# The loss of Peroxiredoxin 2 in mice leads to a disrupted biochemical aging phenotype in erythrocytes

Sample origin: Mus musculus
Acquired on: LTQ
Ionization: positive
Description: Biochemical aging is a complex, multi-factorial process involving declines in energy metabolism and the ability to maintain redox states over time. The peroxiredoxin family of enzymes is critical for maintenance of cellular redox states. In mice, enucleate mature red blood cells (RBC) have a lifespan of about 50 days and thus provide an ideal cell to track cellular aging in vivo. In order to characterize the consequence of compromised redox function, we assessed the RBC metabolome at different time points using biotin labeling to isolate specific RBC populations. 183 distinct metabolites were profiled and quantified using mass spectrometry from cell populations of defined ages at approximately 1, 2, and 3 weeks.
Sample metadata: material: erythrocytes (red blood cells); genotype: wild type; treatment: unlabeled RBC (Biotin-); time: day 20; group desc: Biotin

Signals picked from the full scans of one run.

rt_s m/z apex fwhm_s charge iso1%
81 581.0 1.4e4 2 1 49
81 407.4 1.1e4 6 - -
81 401.4 2.2e4 3 - -
81 122.2 2.0e4 3 - -
81 706.6 1.9e4 2 - -
81 320.1 1.7e4 2 - -
81 409.3 1.5e4 3 - -
81 429.1 1.5e4 3 - -
81 672.2 1.1e4 3 - -
82 545.2 3.8e4 3 1 42
82 174.1 2.2e4 20 - -
82 410.9 1.4e4 8 - -
82 666.2 1.3e4 4 - -
82 100.2 2.8e4 9 - -
82 200.1 2.4e4 9 - -
83 241.2 4.2e4 15 - -
83 544.2 5.5e4 3 - -
83 233.2 1.3e4 7 - -
84 388.2 6.4e4 2 1 12
84 262.2 3.6e4 2 - -
84 329.2 1.5e4 3 - -
84 775.2 1.0e4 2 - -
84 238.1 7.7e4 2 - -
84 397.2 4.2e4 3 1 22
84 281.1 1.2e4 2 - -
85 226.1 2.5e4 2 - -
85 328.2 2.1e4 5 - -
85 572.2 1.4e4 2 1 30
85 225.1 1.3e4 20 - -
85 227.1 1.2e4 23 - -
85 260.0 1.1e4 8 - -
85 205.1 3.1e4 9 - -
85 216.2 1.4e4 20 - -
85 209.9 5.8e4 9 - -
85 412.0 1.3e4 4 - -
86 366.1 1.4e4 2 - -
86 256.2 1.1e4 8 - -
86 322.1 7.3e4 2 1 22
86 176.1 2.1e4 6 - -
87 160.1 1.3e4 8 - -
87 410.3 1.2e4 7 - -
87 234.0 3.8e4 9 - -
87 268.1 2.9e4 2 1 27
87 192.1 1.9e4 41 - -
87 134.1 1.4e4 8 - -
87 409.2 1.3e4 3 - -
88 411.4 2.1e4 8 - -
88 121.1 4.7e4 8 - -
88 179.1 1.8e4 22 - -
88 365.2 1.8e4 4 - -
89 337.0 1.1e4 4 - -
90 366.3 1.8e4 2 - -
90 412.9 2.2e4 3 1 15
90 368.2 1.4e4 2 - -
90 351.2 1.3e4 2 1 30
90 293.2 1.2e4 3 - -
90 525.1 1.0e4 3 - -
90 301.1 1.0e4 9 - -
90 266.1 3.0e4 2 - -
90 314.0 2.4e4 3 - -
90 280.0 2.2e4 3 - -
90 421.9 1.3e4 3 - -
90 373.0 1.3e4 5 - -
90 264.0 1.3e4 3 - -
90 284.1 1.1e4 4 - -
90 357.0 1.1e4 3 - -
91 528.3 6.4e4 2 - -
91 157.1 4.3e4 3 - -
91 403.1 3.6e4 3 1 36
91 527.0 2.2e4 3 - -
91 285.1 1.9e4 3 - -
91 302.9 1.8e4 3 - -
91 315.4 1.7e4 3 - -
91 283.1 1.4e4 3 - -
91 447.0 1.2e4 3 - -
91 282.4 1.2e4 2 - -
91 402.5 3.5e4 2 - -
91 291.1 2.0e4 3 - -
91 265.3 1.4e4 3 - -
92 147.1 6.0e4 20 - -
93 411.2 2.1e4 2 - -
93 125.2 1.3e4 41 - -
93 520.1 1.1e4 2 - -
93 261.1 1.4e4 2 - -
94 189.1 2.5e4 3 - -
95 528.9 1.3e4 7 - -
97 226.2 2.8e4 2 - -
97 409.1 1.0e4 4 - -
97 411.2 2.3e4 16 - -
98 323.2 5.6e4 2 - -
98 206.1 3.4e4 3 - -
98 645.2 3.0e4 2 1 17
98 216.1 1.4e4 18 - -
99 187.1 5.0e4 3 - -
99 337.0 4.6e4 2 1 20
99 302.2 1.5e4 2 - -
100 352.1 2.3e4 2 - -
100 145.1 2.1e4 20 - -
100 100.1 7.6e4 2 - -
100 142.2 1.1e4 19 - -
